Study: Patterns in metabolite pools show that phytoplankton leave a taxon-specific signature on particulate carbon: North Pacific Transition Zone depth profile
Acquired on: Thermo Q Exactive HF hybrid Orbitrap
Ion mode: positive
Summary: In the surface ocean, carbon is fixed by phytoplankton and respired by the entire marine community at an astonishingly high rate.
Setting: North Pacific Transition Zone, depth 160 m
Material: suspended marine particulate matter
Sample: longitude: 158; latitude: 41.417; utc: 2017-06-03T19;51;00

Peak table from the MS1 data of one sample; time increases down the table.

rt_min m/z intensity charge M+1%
4.96 492.324 3.4e4 - -
5.09 114.066 1.5e5 - -
5.09 339.621 4.5e4 - -
5.09 539.711 3.7e4 - -
5.10 243.134 3.6e4 - -
5.10 226.108 3.5e4 - -
5.12 435.167 3.7e4 - -
5.12 166.117 3.4e4 - -
5.15 280.169 3.6e4 - -
5.16 145.097 3.8e4 - -
5.16 166.071 3.6e4 - -
5.18 108.056 4.0e4 - -
5.19 185.165 4.5e4 - -
5.19 280.121 3.6e4 - -
5.21 262.144 3.7e4 - -
5.21 193.002 3.6e4 - -
5.21 120.066 3.4e4 - -
5.24 367.952 4.6e4 - -
5.25 313.044 6.2e4 - -
5.27 278.211 8.1e4 - -
5.27 91.030 6.3e4 - -
5.27 358.113 4.7e4 - -
5.27 285.181 4.6e4 - -
5.27 249.185 4.5e4 - -
5.27 110.080 4.5e4 - -
5.27 242.284 4.3e4 - -
5.27 719.235 4.1e4 - -
5.27 135.092 3.7e4 - -
5.27 406.222 3.5e4 - -
5.27 209.128 3.4e4 - -
5.28 354.940 1.6e5 - -
5.28 132.965 1.1e5 - -
5.28 209.052 9.8e4 - -
5.28 187.004 9.4e4 - -
5.28 400.973 5.9e4 - -
5.28 314.908 5.2e4 - -
5.28 508.148 4.7e4 - -
5.28 274.274 4.6e4 - -
5.28 251.985 4.3e4 - -
5.28 227.538 4.2e4 - -
5.28 421.233 3.9e4 - -
5.28 319.042 3.7e4 - -
5.28 183.113 3.6e4 - -
5.28 154.061 3.6e4 - -
5.30 162.103 8.6e4 - -
5.30 416.987 7.5e4 - -
5.30 158.154 5.3e4 - -
5.30 152.118 4.8e4 - -
5.30 284.295 4.4e4 - -
5.30 161.096 4.0e4 - -
5.30 476.656 3.4e4 - -
5.31 533.800 1.3e5 - -
5.31 300.192 1.3e5 - -
5.31 315.043 1.1e5 - -
5.31 285.817 9.1e4 - -
5.31 338.087 8.4e4 - -
5.31 545.817 8.0e4 - -
5.31 152.948 6.7e4 - -
5.31 366.823 5.6e4 - -
5.31 222.149 5.2e4 - -
5.31 210.112 5.1e4 - -
5.31 636.748 4.8e4 - -
5.31 411.989 4.6e4 - -
5.31 240.123 4.3e4 - -
5.31 250.941 4.2e4 - -
5.31 238.908 3.7e4 - -
5.31 131.162 3.5e4 - -
5.33 373.093 2.1e5 - -
5.33 181.170 1.9e5 - -
5.33 456.884 1.9e5 - -
5.33 277.890 1.8e5 - -
5.33 167.007 1.7e5 - -
5.33 458.883 1.6e5 - -
5.33 236.910 1.5e5 - -
5.33 310.830 1.4e5 - -
5.33 446.865 1.3e5 - -
5.33 198.112 1.3e5 - -
5.33 547.815 1.1e5 - -
5.33 308.832 1.1e5 - -
5.33 196.884 1.1e5 - -
5.33 275.937 1.1e5 - -
5.33 445.274 9.9e4 - -
5.33 147.977 9.0e4 - -
5.33 531.801 8.8e4 - -
5.33 223.896 8.6e4 - -
5.33 277.935 8.3e4 - -
5.33 373.962 8.1e4 - -
5.33 253.941 8.0e4 - -
5.33 255.939 8.0e4 - -
5.33 312.828 7.5e4 - -
5.33 339.920 7.5e4 - -
5.33 244.133 5.3e4 - -
5.33 256.263 4.8e4 - -
5.33 336.326 4.8e4 - -
5.33 220.119 4.7e4 - -
5.33 218.129 4.5e4 - -
5.33 164.093 4.4e4 - -
5.33 301.176 4.3e4 - -
5.33 194.093 4.2e4 - -
5.33 95.086 4.0e4 - -
